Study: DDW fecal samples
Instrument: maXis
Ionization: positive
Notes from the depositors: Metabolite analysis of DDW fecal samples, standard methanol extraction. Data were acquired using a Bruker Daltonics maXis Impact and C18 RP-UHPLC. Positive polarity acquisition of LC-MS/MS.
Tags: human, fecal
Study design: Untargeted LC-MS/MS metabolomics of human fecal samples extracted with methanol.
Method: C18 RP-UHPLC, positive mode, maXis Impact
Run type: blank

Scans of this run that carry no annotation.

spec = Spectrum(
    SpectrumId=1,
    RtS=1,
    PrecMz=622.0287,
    ms2=[
    (393.9727,2),
    (413.9758,2),
    (415.9725,1),
    (455.9859,2),
    (475.9942,3),
    (477.9893,4),
    (540.0059,12),
    (541.0085,1),
    (558.0169,5),
    (622.0287,100)
]
)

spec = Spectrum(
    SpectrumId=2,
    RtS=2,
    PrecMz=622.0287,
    ms2=[
    (331.9525,2),
    (393.9693,2),
    (413.9770,1),
    (415.9721,2),
    (455.9874,2),
    (475.9939,3),
    (477.9899,5),
    (540.0049,11),
    (558.0150,4),
    (622.0289,100)
]
)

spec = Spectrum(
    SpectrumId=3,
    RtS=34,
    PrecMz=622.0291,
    ms2=[
    (393.9713,2),
    (413.9756,2),
    (415.9719,2),
    (455.9873,2),
    (475.9934,2),
    (477.9889,5),
    (540.0059,12),
    (541.0082,1),
    (558.0164,4),
    (622.0289,100)
]
)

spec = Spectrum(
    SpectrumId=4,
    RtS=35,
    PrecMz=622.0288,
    ms2=[
    (393.9703,3),
    (413.9769,1),
    (415.9725,2),
    (455.9858,2),
    (475.9923,3),
    (477.9890,4),
    (540.0057,11),
    (541.0094,2),
    (558.0167,4),
    (622.0291,100)
]
)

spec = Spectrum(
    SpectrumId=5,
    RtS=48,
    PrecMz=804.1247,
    ms2=[
    (181.0835,7),
    (183.0988,100),
    (184.1013,14),
    (622.0343,3),
    (644.0112,11)
]
)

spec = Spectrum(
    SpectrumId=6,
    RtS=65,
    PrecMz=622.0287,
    ms2=[
    (393.9698,3),
    (413.9762,2),
    (415.9710,2),
    (455.9877,2),
    (475.9920,3),
    (477.9893,4),
    (540.0055,12),
    (541.0090,1),
    (558.0162,5),
    (622.0289,100)
]
)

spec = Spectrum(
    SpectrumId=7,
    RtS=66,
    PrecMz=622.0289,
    ms2=[
    (393.9716,3),
    (413.9749,2),
    (415.9733,2),
    (455.9872,2),
    (475.9940,3),
    (477.9897,5),
    (540.0062,12),
    (541.0114,2),
    (558.0179,4),
    (622.0287,100)
]
)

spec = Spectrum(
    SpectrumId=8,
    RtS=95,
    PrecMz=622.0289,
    ms2=[
    (393.9720,2),
    (413.9758,2),
    (415.9733,2),
    (455.9881,2),
    (475.9934,2),
    (477.9897,4),
    (540.0060,12),
    (541.0093,2),
    (558.0168,4),
    (622.0290,100)
]
)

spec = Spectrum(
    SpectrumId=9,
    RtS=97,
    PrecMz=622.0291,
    ms2=[
    (331.9536,1),
    (393.9702,2),
    (413.9776,2),
    (415.9703,2),
    (455.9864,2),
    (475.9923,3),
    (477.9887,5),
    (540.0058,12),
    (558.0174,4),
    (622.0288,100)
]
)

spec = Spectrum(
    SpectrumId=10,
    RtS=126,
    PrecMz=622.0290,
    ms2=[
    (393.9704,3),
    (413.9768,2),
    (415.9730,2),
    (455.9880,2),
    (475.9934,3),
    (477.9895,5),
    (540.0060,12),
    (541.0074,2),
    (558.0172,4),
    (622.0289,100)
]
)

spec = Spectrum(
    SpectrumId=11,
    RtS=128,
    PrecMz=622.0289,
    ms2=[
    (393.9692,2),
    (413.9750,2),
    (415.9719,2),
    (455.9878,2),
    (475.9936,3),
    (477.9903,4),
    (540.0052,12),
    (541.0082,2),
    (558.0162,5),
    (622.0289,100)
]
)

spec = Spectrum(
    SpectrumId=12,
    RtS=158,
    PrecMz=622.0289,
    ms2=[
    (393.9703,2),
    (413.9762,2),
    (415.9722,2),
    (455.9881,2),
    (475.9932,3),
    (477.9896,4),
    (540.0052,12),
    (541.0070,1),
    (558.0178,4),
    (622.0291,100)
]
)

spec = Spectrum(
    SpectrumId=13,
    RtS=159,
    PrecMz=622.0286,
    ms2=[
    (331.9527,1),
    (393.9690,2),
    (413.9778,2),
    (415.9692,1),
    (455.9869,2),
    (475.9931,3),
    (477.9880,5),
    (540.0057,12),
    (558.0161,4),
    (622.0287,100)
]
)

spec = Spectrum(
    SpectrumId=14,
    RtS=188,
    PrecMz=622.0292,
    ms2=[
    (393.9710,3),
    (413.9758,2),
    (415.9721,2),
    (455.9872,3),
    (475.9945,3),
    (477.9890,5),
    (540.0061,12),
    (541.0067,1),
    (558.0178,4),
    (622.0287,100)
]
)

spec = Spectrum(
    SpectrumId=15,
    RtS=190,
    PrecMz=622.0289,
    ms2=[
    (393.9707,2),
    (413.9755,2),
    (415.9724,2),
    (455.9876,2),
    (475.9929,3),
    (477.9880,5),
    (540.0060,11),
    (541.0057,2),
    (558.0159,4),
    (622.0288,100)
]
)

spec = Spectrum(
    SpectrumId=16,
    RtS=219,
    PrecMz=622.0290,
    ms2=[
    (331.9525,1),
    (393.9705,3),
    (413.9765,2),
    (415.9724,2),
    (455.9868,2),
    (475.9929,3),
    (477.9896,4),
    (540.0067,12),
    (558.0173,4),
    (622.0291,100)
]
)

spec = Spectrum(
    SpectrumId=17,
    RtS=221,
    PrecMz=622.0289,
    ms2=[
    (331.9541,1),
    (393.9698,3),
    (413.9774,2),
    (415.9737,2),
    (455.9870,2),
    (475.9932,3),
    (477.9884,5),
    (540.0054,13),
    (558.0175,4),
    (622.0286,100)
]
)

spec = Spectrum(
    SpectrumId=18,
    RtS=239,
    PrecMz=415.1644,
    ms2=[
    (171.0321,7),
    (189.0472,4),
    (207.0509,5),
    (209.0472,10),
    (227.0601,35),
    (245.0693,100),
    (246.0710,10),
    (263.0794,76),
    (264.0856,8),
    (415.1645,4)
]
)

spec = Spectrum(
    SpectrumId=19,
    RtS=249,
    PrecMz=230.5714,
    ms2=[
    (105.0336,72),
    (149.0593,33),
    (160.9905,35),
    (165.9927,11),
    (179.0010,64),
    (184.0043,19),
    (197.0115,100),
    (198.0156,8),
    (202.0130,11),
    (215.0218,97)
]
)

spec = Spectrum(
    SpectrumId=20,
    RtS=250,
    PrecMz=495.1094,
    ms2=[
    (179.0012,29),
    (197.0115,38),
    (215.0221,55),
    (249.0432,18),
    (267.0538,83),
    (268.0568,12),
    (285.0190,14),
    (285.0641,100),
    (303.0303,47),
    (305.0281,17)
]
)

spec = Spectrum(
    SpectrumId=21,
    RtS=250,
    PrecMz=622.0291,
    ms2=[
    (331.9516,1),
    (393.9697,2),
    (413.9758,2),
    (415.9723,2),
    (455.9867,2),
    (475.9934,3),
    (477.9883,5),
    (540.0059,12),
    (558.0173,5),
    (622.0291,100)
]
)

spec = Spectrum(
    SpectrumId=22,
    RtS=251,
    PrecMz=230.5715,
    ms2=[
    (105.0330,93),
    (149.0602,30),
    (160.9899,33),
    (163.0269,12),
    (165.9938,19),
    (179.0018,63),
    (184.0049,20),
    (197.0124,85),
    (202.0138,13),
    (215.0220,100)
]
)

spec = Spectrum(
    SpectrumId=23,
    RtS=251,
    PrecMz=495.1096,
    ms2=[
    (179.0013,35),
    (197.0115,39),
    (215.0226,55),
    (249.0429,15),
    (267.0539,74),
    (268.0571,12),
    (285.0638,100),
    (286.0688,15),
    (303.0299,47),
    (305.0263,14)
]
)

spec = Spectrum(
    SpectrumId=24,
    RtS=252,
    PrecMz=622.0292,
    ms2=[
    (393.9697,3),
    (413.9771,2),
    (415.9723,2),
    (455.9885,3),
    (475.9941,3),
    (477.9886,5),
    (540.0059,12),
    (541.0103,2),
    (558.0170,4),
    (622.0289,100)
]
)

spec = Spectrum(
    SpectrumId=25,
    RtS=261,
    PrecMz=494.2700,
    ms2=[
    (277.0937,5),
    (491.2606,11),
    (491.7645,9),
    (492.2635,5),
    (494.2702,100)
]
)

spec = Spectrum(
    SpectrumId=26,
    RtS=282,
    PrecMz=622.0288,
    ms2=[
    (393.9705,3),
    (413.9778,2),
    (415.9736,2),
    (455.9872,2),
    (475.9943,3),
    (477.9887,5),
    (540.0054,12),
    (541.0087,2),
    (558.0165,4),
    (622.0288,100)
]
)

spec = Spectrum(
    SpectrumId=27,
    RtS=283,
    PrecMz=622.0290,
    ms2=[
    (393.9688,3),
    (413.9763,2),
    (415.9724,2),
    (455.9886,2),
    (475.9944,3),
    (477.9895,5),
    (540.0064,12),
    (541.0099,2),
    (558.0159,4),
    (622.0287,100)
]
)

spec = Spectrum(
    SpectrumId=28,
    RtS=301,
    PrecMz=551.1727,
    ms2=[
    (179.0008,35),
    (197.0103,39),
    (215.0213,62),
    (295.0844,75),
    (313.0505,19),
    (313.0948,100),
    (314.0980,13),
    (331.0607,100),
    (332.0642,18),
    (333.0583,36)
]
)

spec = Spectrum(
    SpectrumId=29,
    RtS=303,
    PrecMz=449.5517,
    ms2=[
    (160.9920,9),
    (179.0004,15),
    (197.0123,20),
    (215.0233,35),
    (255.0546,6),
    (447.2907,100)
]
)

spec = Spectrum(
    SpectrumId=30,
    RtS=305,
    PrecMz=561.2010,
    ms2=[
    (179.0021,22),
    (197.0118,31),
    (215.0226,40),
    (261.1095,15),
    (295.0853,52),
    (313.0959,56),
    (323.0804,100),
    (324.0841,16),
    (341.0902,66),
    (342.0938,12)
]
)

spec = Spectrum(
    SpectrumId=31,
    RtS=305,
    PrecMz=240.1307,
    ms2=[
    (105.0333,100),
    (106.0367,11),
    (123.0442,2),
    (163.0748,22),
    (164.0785,4)
]
)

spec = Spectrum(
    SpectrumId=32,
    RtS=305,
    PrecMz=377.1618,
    ms2=[
    (105.0329,20),
    (160.9911,13),
    (179.0016,41),
    (197.0115,54),
    (197.0823,27),
    (215.0220,65),
    (258.1006,100),
    (277.0737,14),
    (295.0854,48),
    (313.0950,26)
]
)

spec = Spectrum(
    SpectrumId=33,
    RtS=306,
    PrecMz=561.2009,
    ms2=[
    (179.0025,18),
    (197.0129,29),
    (215.0226,56),
    (261.1086,25),
    (262.1137,13),
    (295.0863,56),
    (313.0964,68),
    (323.0793,100),
    (324.0842,23),
    (341.0908,77)
]
)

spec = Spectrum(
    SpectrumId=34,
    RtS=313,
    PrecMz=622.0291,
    ms2=[
    (393.9705,3),
    (413.9776,2),
    (415.9720,2),
    (455.9879,2),
    (475.9938,3),
    (477.9894,5),
    (540.0053,12),
    (541.0090,1),
    (558.0163,4),
    (622.0289,100)
]
)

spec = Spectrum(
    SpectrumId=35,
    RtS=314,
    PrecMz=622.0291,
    ms2=[
    (393.9700,2),
    (413.9773,2),
    (415.9726,2),
    (455.9876,2),
    (475.9929,3),
    (477.9893,5),
    (540.0059,12),
    (541.0077,1),
    (558.0167,4),
    (622.0287,100)
]
)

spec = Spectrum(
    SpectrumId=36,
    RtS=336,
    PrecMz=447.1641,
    ms2=[
    (105.0326,21),
    (149.0231,30),
    (149.0588,100),
    (150.0589,11),
    (193.0509,4),
    (193.0846,4),
    (241.1431,5)
]
)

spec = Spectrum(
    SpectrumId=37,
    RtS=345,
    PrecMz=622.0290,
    ms2=[
    (393.9713,3),
    (413.9768,2),
    (415.9727,2),
    (455.9871,2),
    (475.9934,3),
    (477.9889,5),
    (540.0059,12),
    (541.0078,2),
    (558.0178,4),
    (622.0291,100)
]
)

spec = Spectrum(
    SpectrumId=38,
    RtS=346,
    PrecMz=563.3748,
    ms2=[
    (561.3431,6),
    (563.3772,100)
]
)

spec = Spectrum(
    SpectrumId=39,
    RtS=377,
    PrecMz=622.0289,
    ms2=[
    (393.9710,3),
    (413.9777,2),
    (415.9728,2),
    (455.9875,2),
    (475.9944,3),
    (477.9889,5),
    (540.0060,12),
    (541.0082,2),
    (558.0157,4),
    (622.0291,100)
]
)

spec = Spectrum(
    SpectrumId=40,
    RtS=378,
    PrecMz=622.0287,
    ms2=[
    (331.9523,1),
    (393.9713,2),
    (413.9760,2),
    (415.9713,2),
    (455.9889,2),
    (475.9944,2),
    (477.9888,5),
    (540.0062,12),
    (558.0176,4),
    (622.0289,100)
]
)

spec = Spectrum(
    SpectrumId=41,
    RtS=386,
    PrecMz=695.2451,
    ms2=[
    (149.0599,4),
    (257.0853,6),
    (334.0987,12),
    (337.1036,41),
    (338.1082,11),
    (379.1153,100),
    (380.1172,22),
    (381.1300,54),
    (382.1335,14)
]
)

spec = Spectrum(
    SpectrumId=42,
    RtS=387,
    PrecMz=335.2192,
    ms2=[
    (105.0334,69),
    (106.0363,11),
    (149.0592,100),
    (150.0629,23),
    (160.9910,18),
    (179.0018,35),
    (197.0116,55),
    (215.0218,59),
    (267.0531,10),
    (285.0649,11)
]
)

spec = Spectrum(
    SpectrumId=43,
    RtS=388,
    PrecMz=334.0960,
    ms2=[
    (105.0332,54),
    (106.0366,4),
    (149.0591,100),
    (150.0630,11),
    (160.9910,7),
    (179.0009,13),
    (197.0118,21),
    (215.0224,23),
    (267.0509,3),
    (285.0632,3)
]
)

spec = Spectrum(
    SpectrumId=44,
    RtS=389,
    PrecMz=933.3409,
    ms2=[
    (451.0372,3),
    (469.0471,11),
    (619.2249,100),
    (620.2286,36),
    (621.2264,10),
    (622.2288,2),
    (637.2350,10),
    (638.2386,3)
]
)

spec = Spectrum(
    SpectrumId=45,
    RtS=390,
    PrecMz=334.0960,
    ms2=[
    (105.0332,56),
    (106.0363,5),
    (149.0591,100),
    (150.0625,11),
    (160.9905,7),
    (179.0016,14),
    (197.0114,21),
    (215.0222,24),
    (267.0525,3),
    (285.0628,3)
]
)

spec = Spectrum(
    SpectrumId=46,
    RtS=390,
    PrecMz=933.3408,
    ms2=[
    (451.0365,3),
    (469.0469,11),
    (470.0502,2),
    (619.2247,100),
    (620.2282,36),
    (621.2261,11),
    (622.2267,2),
    (637.2345,9),
    (638.2377,3)
]
)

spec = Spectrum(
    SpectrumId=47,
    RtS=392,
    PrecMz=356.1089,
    ms2=[
    (105.0332,47),
    (106.0367,3),
    (149.0590,100),
    (150.0616,6),
    (160.9917,5),
    (179.0020,6),
    (197.0126,17),
    (215.0222,14),
    (267.0556,6),
    (311.0804,4)
]
)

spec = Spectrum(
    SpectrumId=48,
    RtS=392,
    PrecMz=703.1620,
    ms2=[
    (149.0597,6),
    (267.0530,5),
    (285.0643,5),
    (389.0462,20),
    (390.0511,7),
    (391.0426,6),
    (407.0567,100),
    (408.0599,22),
    (409.0551,30),
    (410.0562,6)
]
)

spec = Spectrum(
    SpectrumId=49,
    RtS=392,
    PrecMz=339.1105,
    ms2=[
    (105.0332,25),
    (149.0589,18),
    (197.0128,5),
    (200.9823,2),
    (212.9842,3),
    (215.0191,4),
    (238.9996,3),
    (283.0289,3),
    (337.1048,100),
    (339.1130,7)
]
)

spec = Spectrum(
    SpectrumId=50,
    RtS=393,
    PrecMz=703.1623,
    ms2=[
    (149.0584,6),
    (215.0232,5),
    (267.0530,5),
    (285.0630,9),
    (389.0438,20),
    (391.0434,7),
    (407.0573,100),
    (408.0606,20),
    (409.0535,31),
    (410.0558,7)
]
)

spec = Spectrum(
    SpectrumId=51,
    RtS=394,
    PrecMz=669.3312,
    ms2=[
    (337.1037,5),
    (338.1044,3),
    (353.0776,3),
    (355.2153,16),
    (373.2274,100),
    (374.2302,20),
    (375.2293,3),
    (391.2373,29),
    (392.2405,5),
    (669.3306,17)
]
)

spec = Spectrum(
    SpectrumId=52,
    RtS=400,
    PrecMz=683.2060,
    ms2=[
    (233.0782,100),
    (234.0812,14),
    (353.0991,78),
    (354.1023,19),
    (369.0691,7),
    (373.2267,9),
    (387.0749,25),
    (388.0802,8),
    (389.1956,6),
    (405.0871,14)
]
)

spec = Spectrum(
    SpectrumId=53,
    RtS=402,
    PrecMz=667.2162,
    ms2=[
    (233.0760,8),
    (337.1051,100),
    (338.1084,21),
    (351.2190,5),
    (353.0987,7),
    (355.2174,9),
    (371.2054,5),
    (373.2256,46),
    (374.2283,6),
    (391.2350,14)
]
)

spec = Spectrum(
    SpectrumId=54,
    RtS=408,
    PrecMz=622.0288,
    ms2=[
    (393.9708,2),
    (413.9765,2),
    (415.9723,2),
    (455.9875,2),
    (475.9938,3),
    (477.9898,4),
    (540.0057,11),
    (541.0089,1),
    (558.0172,4),
    (622.0290,100)
]
)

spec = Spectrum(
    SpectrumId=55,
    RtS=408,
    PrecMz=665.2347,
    ms2=[
    (337.1037,62),
    (338.1091,14),
    (351.1210,100),
    (352.1251,21),
    (353.1279,3)
]
)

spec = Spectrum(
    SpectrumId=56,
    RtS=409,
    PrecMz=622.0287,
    ms2=[
    (393.9712,3),
    (413.9771,2),
    (415.9705,2),
    (455.9866,2),
    (475.9925,3),
    (477.9881,5),
    (540.0051,12),
    (541.0084,2),
    (558.0176,4),
    (622.0291,100)
]
)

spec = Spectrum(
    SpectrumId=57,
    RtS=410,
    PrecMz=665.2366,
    ms2=[
    (335.1224,2),
    (337.1045,88),
    (338.1089,15),
    (351.1202,100),
    (352.1243,26)
]
)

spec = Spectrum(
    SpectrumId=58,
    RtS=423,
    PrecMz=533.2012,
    ms2=[
    (105.0333,73),
    (163.0749,59),
    (197.0126,8),
    (215.0235,11),
    (362.1273,66),
    (363.1311,8),
    (399.1120,10),
    (503.1381,100),
    (504.1410,32),
    (521.1481,10)
]
)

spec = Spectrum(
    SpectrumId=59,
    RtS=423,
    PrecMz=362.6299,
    ms2=[
    (105.0332,100),
    (106.0367,12),
    (160.9912,6),
    (163.0749,52),
    (164.0782,6),
    (179.0006,9),
    (197.0113,18),
    (198.0156,2),
    (215.0220,20)
]
)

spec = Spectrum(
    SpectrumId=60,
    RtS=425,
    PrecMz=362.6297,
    ms2=[
    (105.0332,100),
    (106.0377,10),
    (160.9890,8),
    (163.0756,88),
    (164.0781,7),
    (179.0004,7),
    (197.0092,18),
    (215.0206,20)
]
)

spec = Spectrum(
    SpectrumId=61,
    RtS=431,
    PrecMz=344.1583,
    ms2=[
    (105.0336,100),
    (106.0371,9),
    (163.0754,96),
    (164.0788,12)
]
)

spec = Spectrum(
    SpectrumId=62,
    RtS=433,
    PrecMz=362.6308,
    ms2=[
    (105.0336,100),
    (106.0370,9),
    (160.9908,7),
    (163.0754,53),
    (164.0792,8),
    (179.0020,14),
    (197.0127,26),
    (215.0233,24),
    (216.0270,2),
    (243.0997,2)
]
)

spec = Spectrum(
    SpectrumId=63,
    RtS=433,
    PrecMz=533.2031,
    ms2=[
    (105.0337,90),
    (163.0756,100),
    (301.1104,32),
    (362.1288,74),
    (381.1031,24),
    (399.1130,65),
    (400.1166,17),
    (503.1399,99),
    (504.1434,33),
    (521.1498,31)
]
)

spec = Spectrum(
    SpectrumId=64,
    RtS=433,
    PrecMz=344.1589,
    ms2=[
    (105.0337,100),
    (106.0371,9),
    (163.0755,88),
    (164.0789,12)
]
)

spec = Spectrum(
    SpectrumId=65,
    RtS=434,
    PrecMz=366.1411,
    ms2=[
    (105.0337,54),
    (106.0383,4),
    (163.0761,19),
    (164.0824,2),
    (200.9840,2),
    (201.0063,2),
    (212.9840,2),
    (243.0998,19),
    (244.1038,4),
    (366.1416,100)
]
)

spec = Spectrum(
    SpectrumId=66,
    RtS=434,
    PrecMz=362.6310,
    ms2=[
    (105.0338,100),
    (106.0377,10),
    (160.9920,8),
    (163.0759,56),
    (164.0790,7),
    (179.0026,13),
    (197.0130,23),
    (215.0232,23),
    (243.0988,8),
    (319.0517,4)
]
)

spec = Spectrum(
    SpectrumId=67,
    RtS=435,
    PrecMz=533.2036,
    ms2=[
    (105.0337,72),
    (163.0758,84),
    (301.1108,33),
    (362.1292,74),
    (381.1028,20),
    (399.1139,58),
    (400.1168,15),
    (503.1406,100),
    (504.1437,30),
    (521.1508,23)
]
)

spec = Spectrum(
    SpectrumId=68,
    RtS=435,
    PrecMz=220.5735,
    ms2=[
    (105.0332,100),
    (106.0371,9),
    (147.9856,9),
    (160.9928,14),
    (165.9930,9),
    (179.0020,31),
    (180.0058,12),
    (184.0060,9),
    (197.0119,49),
    (215.0233,45)
]
)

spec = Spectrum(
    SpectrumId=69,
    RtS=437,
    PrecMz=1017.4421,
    ms2=[
    (163.0759,4),
    (365.1371,3),
    (497.0805,4),
    (553.2535,6),
    (675.2915,100),
    (676.2964,37),
    (677.2974,13),
    (678.2948,4),
    (679.3575,9),
    (693.3000,5)
]
)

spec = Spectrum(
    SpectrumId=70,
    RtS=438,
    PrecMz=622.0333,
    ms2=[
    (365.1388,18),
    (366.1404,4),
    (393.9747,3),
    (415.9756,2),
    (455.9914,2),
    (475.9969,3),
    (477.9905,4),
    (540.0087,12),
    (558.0203,4),
    (622.0334,100)
]
)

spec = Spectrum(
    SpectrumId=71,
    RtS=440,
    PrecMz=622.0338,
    ms2=[
    (321.2421,5),
    (365.1384,2),
    (393.9754,2),
    (415.9762,2),
    (455.9907,3),
    (475.9984,3),
    (477.9919,4),
    (540.0095,12),
    (558.0213,4),
    (622.0331,100)
]
)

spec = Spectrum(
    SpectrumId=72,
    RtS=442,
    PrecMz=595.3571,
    ms2=[
    (121.0649,3),
    (124.0816,3),
    (133.0865,6),
    (247.2064,3),
    (251.0826,3),
    (407.2043,4),
    (451.2348,5),
    (593.3470,29),
    (593.6799,17),
    (595.3530,100)
]
)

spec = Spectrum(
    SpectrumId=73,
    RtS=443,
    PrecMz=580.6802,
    ms2=[
    (121.0645,7),
    (133.0862,6),
    (144.0796,4),
    (177.1167,4),
    (247.2086,4),
    (337.2064,7),
    (355.2184,4),
    (578.6721,37),
    (579.0065,36),
    (580.6776,100)
]
)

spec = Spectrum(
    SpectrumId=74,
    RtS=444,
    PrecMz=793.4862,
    ms2=[
    (133.0869,6),
    (144.0764,2),
    (247.2057,3),
    (291.2368,2),
    (605.5557,3),
    (606.5577,3),
    (790.4722,5),
    (790.9815,4),
    (791.4713,2),
    (793.4811,100)
]
)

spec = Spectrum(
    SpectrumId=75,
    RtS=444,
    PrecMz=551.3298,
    ms2=[
    (89.0601,8),
    (121.0640,7),
    (133.0863,11),
    (247.2063,6),
    (251.0820,7),
    (353.1830,5),
    (407.2083,6),
    (549.3195,43),
    (549.6544,36),
    (551.3270,100)
]
)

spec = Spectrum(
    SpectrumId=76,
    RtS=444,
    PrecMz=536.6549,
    ms2=[
    (133.0868,17),
    (177.1132,12),
    (275.1551,18),
    (291.1236,18),
    (309.1358,15),
    (314.1425,19),
    (337.2073,42),
    (534.6440,96),
    (534.9815,64),
    (536.6504,100)
]
)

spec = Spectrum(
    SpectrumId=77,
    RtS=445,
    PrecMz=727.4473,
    ms2=[
    (89.0610,1),
    (133.0865,4),
    (166.0920,2),
    (247.2074,3),
    (291.2341,2),
    (407.2074,2),
    (724.4297,5),
    (724.9374,4),
    (725.4367,1),
    (727.4420,100)
]
)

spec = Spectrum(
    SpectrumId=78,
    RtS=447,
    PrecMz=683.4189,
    ms2=[
    (121.0662,2),
    (133.0871,3),
    (177.1132,2),
    (247.2070,2),
    (291.2330,1),
    (366.1452,2),
    (680.4097,4),
    (680.9097,3),
    (681.4095,2),
    (683.4150,100)
]
)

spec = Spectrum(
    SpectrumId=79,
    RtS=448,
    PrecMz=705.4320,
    ms2=[
    (133.0856,4),
    (177.1153,2),
    (247.2063,3),
    (365.1412,29),
    (366.1413,5),
    (407.2038,2),
    (625.3525,2),
    (702.4239,3),
    (702.9188,3),
    (705.4290,100)
]
)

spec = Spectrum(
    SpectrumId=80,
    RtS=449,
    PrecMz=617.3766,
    ms2=[
    (393.9745,6),
    (413.9782,3),
    (455.9918,4),
    (475.9962,5),
    (477.9917,9),
    (540.0087,22),
    (558.0199,7),
    (614.3660,7),
    (614.8649,4),
    (617.3741,100)
]
)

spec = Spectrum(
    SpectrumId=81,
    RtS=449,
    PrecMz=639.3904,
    ms2=[
    (102.0685,1),
    (121.0651,2),
    (133.0862,2),
    (144.0802,1),
    (177.1118,2),
    (247.2098,2),
    (636.3785,8),
    (636.8805,5),
    (637.3751,2),
    (639.3882,100)
]
)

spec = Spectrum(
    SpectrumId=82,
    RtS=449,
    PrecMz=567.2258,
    ms2=[
    (133.0860,1),
    (233.0821,2),
    (347.1116,14),
    (348.1151,2),
    (375.1508,1),
    (445.1867,18),
    (446.1888,3),
    (447.1977,1),
    (564.3363,1),
    (567.2249,100)
]
)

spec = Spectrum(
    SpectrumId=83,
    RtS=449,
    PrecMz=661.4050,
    ms2=[
    (89.0616,4),
    (121.0660,3),
    (133.0876,4),
    (177.1142,2),
    (365.1393,44),
    (366.1414,7),
    (658.3847,4),
    (658.7260,3),
    (658.8915,2),
    (661.4014,100)
]
)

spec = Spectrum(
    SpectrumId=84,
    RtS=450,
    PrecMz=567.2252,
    ms2=[
    (149.0591,1),
    (233.0819,3),
    (347.1128,18),
    (348.1187,4),
    (353.2024,1),
    (371.2147,1),
    (445.1882,16),
    (446.1912,5),
    (565.3170,1),
    (567.2253,100)
]
)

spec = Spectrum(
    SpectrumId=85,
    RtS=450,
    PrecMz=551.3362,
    ms2=[
    (121.0659,3),
    (133.0857,4),
    (149.0931,3),
    (240.1112,2),
    (247.2069,4),
    (495.2672,2),
    (548.3271,10),
    (548.8231,5),
    (549.3278,5),
    (551.3354,100)
]
)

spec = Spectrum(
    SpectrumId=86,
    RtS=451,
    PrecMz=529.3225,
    ms2=[
    (58.0456,2),
    (121.0645,3),
    (133.0928,3),
    (165.0934,2),
    (247.2066,3),
    (262.1217,3),
    (526.3155,14),
    (526.8115,6),
    (527.3187,4),
    (529.3211,100)
]
)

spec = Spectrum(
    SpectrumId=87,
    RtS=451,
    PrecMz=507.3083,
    ms2=[
    (121.0644,4),
    (247.2061,4),
    (482.2862,4),
    (504.2985,13),
    (504.8002,16),
    (505.3060,10),
    (507.3087,100)
]
)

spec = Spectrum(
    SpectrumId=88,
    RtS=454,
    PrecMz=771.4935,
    ms2=[
    (177.1132,2),
    (386.2927,2),
    (475.3071,3),
    (771.4916,100)
]
)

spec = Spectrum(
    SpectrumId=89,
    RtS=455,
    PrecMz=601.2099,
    ms2=[
    (233.0789,11),
    (234.0859,2),
    (319.2274,1),
    (365.1364,2),
    (381.0960,10),
    (382.0986,3),
    (409.1246,2),
    (479.1694,1),
    (598.3947,1),
    (601.2097,100)
]
)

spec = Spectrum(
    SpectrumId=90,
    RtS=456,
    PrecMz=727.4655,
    ms2=[
    (133.0884,5),
    (338.1045,4),
    (365.1377,4),
    (385.1805,4),
    (727.4650,100)
]
)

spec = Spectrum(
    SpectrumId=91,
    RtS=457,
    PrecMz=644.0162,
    ms2=[
    (89.0608,24),
    (121.0643,21),
    (337.1062,19),
    (602.0131,18),
    (640.4207,100),
    (641.4050,55),
    (644.0118,40)
]
)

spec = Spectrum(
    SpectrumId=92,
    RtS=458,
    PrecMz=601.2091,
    ms2=[
    (149.0615,1),
    (163.0758,1),
    (233.0798,20),
    (234.0833,4),
    (261.1128,2),
    (381.0974,25),
    (382.1019,5),
    (383.1013,1),
    (479.1748,2),
    (601.2097,100)
]
)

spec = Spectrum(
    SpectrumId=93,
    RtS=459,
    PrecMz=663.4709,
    ms2=[
    (133.0851,2),
    (184.0738,2),
    (267.0579,2),
    (319.2364,2),
    (365.1385,16),
    (366.1478,2),
    (661.3964,4),
    (661.4564,11),
    (661.9097,2),
    (663.4712,100)
]
)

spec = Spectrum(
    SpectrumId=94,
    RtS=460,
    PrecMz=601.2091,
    ms2=[
    (233.0801,19),
    (234.0821,2),
    (261.1099,1),
    (381.0975,21),
    (382.1010,5),
    (383.1039,1),
    (409.1280,1),
    (479.1714,13),
    (480.1751,4),
    (601.2091,100)
]
)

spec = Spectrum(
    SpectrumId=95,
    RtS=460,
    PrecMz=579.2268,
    ms2=[
    (105.0350,32),
    (149.0600,100),
    (150.0646,10),
    (163.0763,74),
    (164.0785,7),
    (193.0891,7),
    (399.1438,3),
    (575.4156,7),
    (576.4190,60),
    (577.4243,17)
]
)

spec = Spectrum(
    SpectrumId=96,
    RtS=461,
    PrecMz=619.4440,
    ms2=[
    (393.9730,22),
    (413.9790,12),
    (415.9742,12),
    (455.9912,20),
    (475.9976,23),
    (477.9926,37),
    (540.0095,100),
    (558.0198,34),
    (617.4280,14),
    (619.4445,97)
]
)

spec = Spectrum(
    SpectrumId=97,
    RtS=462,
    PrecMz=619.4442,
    ms2=[
    (351.9629,8),
    (393.9744,17),
    (413.9805,12),
    (415.9774,10),
    (455.9902,15),
    (475.9965,20),
    (477.9930,31),
    (540.0096,84),
    (558.0197,34),
    (619.4435,100)
]
)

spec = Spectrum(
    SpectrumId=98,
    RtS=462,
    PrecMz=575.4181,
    ms2=[
    (105.0337,5),
    (133.0881,1),
    (149.0611,14),
    (150.0623,1),
    (163.0757,13),
    (193.0862,1),
    (338.1128,1),
    (395.3343,1),
    (573.4003,8),
    (575.4163,100)
]
)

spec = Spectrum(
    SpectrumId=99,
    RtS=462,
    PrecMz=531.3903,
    ms2=[
    (529.3749,16),
    (531.3898,100)
]
)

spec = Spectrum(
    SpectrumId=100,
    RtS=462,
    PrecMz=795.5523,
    ms2=[
    (607.5631,2),
    (729.9391,1),
    (731.9426,1),
    (793.9739,2),
    (795.5483,100)
]
)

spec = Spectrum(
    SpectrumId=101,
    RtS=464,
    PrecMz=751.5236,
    ms2=[
    (386.1844,1),
    (443.2285,1),
    (729.9348,1),
    (748.4357,1),
    (749.4439,2),
    (749.5093,1),
    (751.5237,100)
]
)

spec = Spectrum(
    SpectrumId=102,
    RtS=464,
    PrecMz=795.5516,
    ms2=[
    (607.5574,1),
    (729.9438,1),
    (747.9399,1),
    (795.5500,100)
]
)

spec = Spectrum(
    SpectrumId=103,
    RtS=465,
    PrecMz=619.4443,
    ms2=[
    (331.9549,4),
    (393.9728,7),
    (413.9797,5),
    (415.9754,7),
    (455.9909,7),
    (475.9963,9),
    (477.9929,17),
    (540.0096,42),
    (558.0203,16),
    (619.4441,100)
]
)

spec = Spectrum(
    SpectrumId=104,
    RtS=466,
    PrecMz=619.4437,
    ms2=[
    (331.9548,3),
    (393.9703,5),
    (413.9778,4),
    (415.9764,4),
    (455.9903,6),
    (475.9949,6),
    (477.9921,11),
    (540.0099,27),
    (558.0209,11),
    (619.4439,100)
]
)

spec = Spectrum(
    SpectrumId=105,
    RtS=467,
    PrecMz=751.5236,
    ms2=[
    (749.4500,1),
    (751.5224,100)
]
)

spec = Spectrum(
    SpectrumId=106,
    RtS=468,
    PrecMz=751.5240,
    ms2=[
    (749.4494,1),
    (751.5238,100)
]
)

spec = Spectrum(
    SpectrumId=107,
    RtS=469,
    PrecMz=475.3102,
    ms2=[
    (89.0610,5),
    (133.0863,4),
    (251.0815,5),
    (449.1694,8),
    (450.2846,5),
    (472.2981,13),
    (472.8024,13),
    (473.3036,8),
    (473.3487,42),
    (475.3094,100)
]
)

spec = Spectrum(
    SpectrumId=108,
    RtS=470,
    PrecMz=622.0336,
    ms2=[
    (393.9747,2),
    (413.9779,2),
    (455.9913,2),
    (475.9978,3),
    (477.9934,5),
    (540.0095,12),
    (558.0204,4),
    (619.4443,51),
    (620.4474,21),
    (622.0333,100)
]
)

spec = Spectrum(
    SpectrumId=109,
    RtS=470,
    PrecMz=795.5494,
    ms2=[
    (795.5509,100)
]
)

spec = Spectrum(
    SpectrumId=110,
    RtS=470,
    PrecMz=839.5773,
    ms2=[
    (475.3077,1),
    (837.5665,1),
    (839.5770,100)
]
)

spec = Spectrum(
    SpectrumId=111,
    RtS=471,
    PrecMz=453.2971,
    ms2=[
    (133.0867,6),
    (233.0715,5),
    (251.0859,6),
    (277.0984,4),
    (345.2363,4),
    (428.7740,4),
    (450.2851,24),
    (450.7889,17),
    (451.2980,8),
    (453.2961,100)
]
)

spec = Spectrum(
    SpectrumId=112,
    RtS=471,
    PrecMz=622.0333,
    ms2=[
    (393.9721,3),
    (415.9734,2),
    (455.9907,2),
    (475.9978,3),
    (477.9910,5),
    (540.0100,12),
    (558.0198,4),
    (619.4442,52),
    (620.4477,21),
    (622.0332,100)
]
)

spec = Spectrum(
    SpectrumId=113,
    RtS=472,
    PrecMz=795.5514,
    ms2=[
    (501.2645,1),
    (606.5613,1),
    (795.5497,100)
]
)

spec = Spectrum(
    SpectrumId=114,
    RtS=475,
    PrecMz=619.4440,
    ms2=[
    (331.9553,1),
    (393.9737,2),
    (413.9799,1),
    (415.9756,1),
    (455.9899,2),
    (475.9983,2),
    (477.9933,4),
    (540.0103,9),
    (558.0222,3),
    (619.4442,100)
]
)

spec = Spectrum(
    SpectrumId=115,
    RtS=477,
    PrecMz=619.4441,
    ms2=[
    (331.9560,2),
    (393.9733,3),
    (413.9779,2),
    (415.9774,2),
    (455.9923,3),
    (475.9969,3),
    (477.9923,5),
    (540.0099,14),
    (558.0216,5),
    (619.4444,100)
]
)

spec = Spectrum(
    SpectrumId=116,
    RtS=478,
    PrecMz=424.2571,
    ms2=[
    (89.0608,2),
    (134.9847,15),
    (152.9951,52),
    (162.9796,34),
    (180.9904,100),
    (181.9940,6),
    (199.0017,10),
    (237.0524,3)
]
)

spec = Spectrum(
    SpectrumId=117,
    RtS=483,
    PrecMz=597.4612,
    ms2=[
    (89.0605,12),
    (133.0874,16),
    (177.1181,10),
    (261.1125,5),
    (296.1988,5),
    (311.2585,6),
    (375.1450,31),
    (376.1462,6),
    (473.2135,17),
    (595.2551,100)
]
)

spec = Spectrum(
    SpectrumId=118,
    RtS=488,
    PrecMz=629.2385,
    ms2=[
    (261.1111,23),
    (262.1138,3),
    (325.2031,3),
    (381.3583,4),
    (400.3722,4),
    (409.1277,23),
    (410.1360,6),
    (428.3622,7),
    (507.2022,9),
    (629.2391,100)
]
)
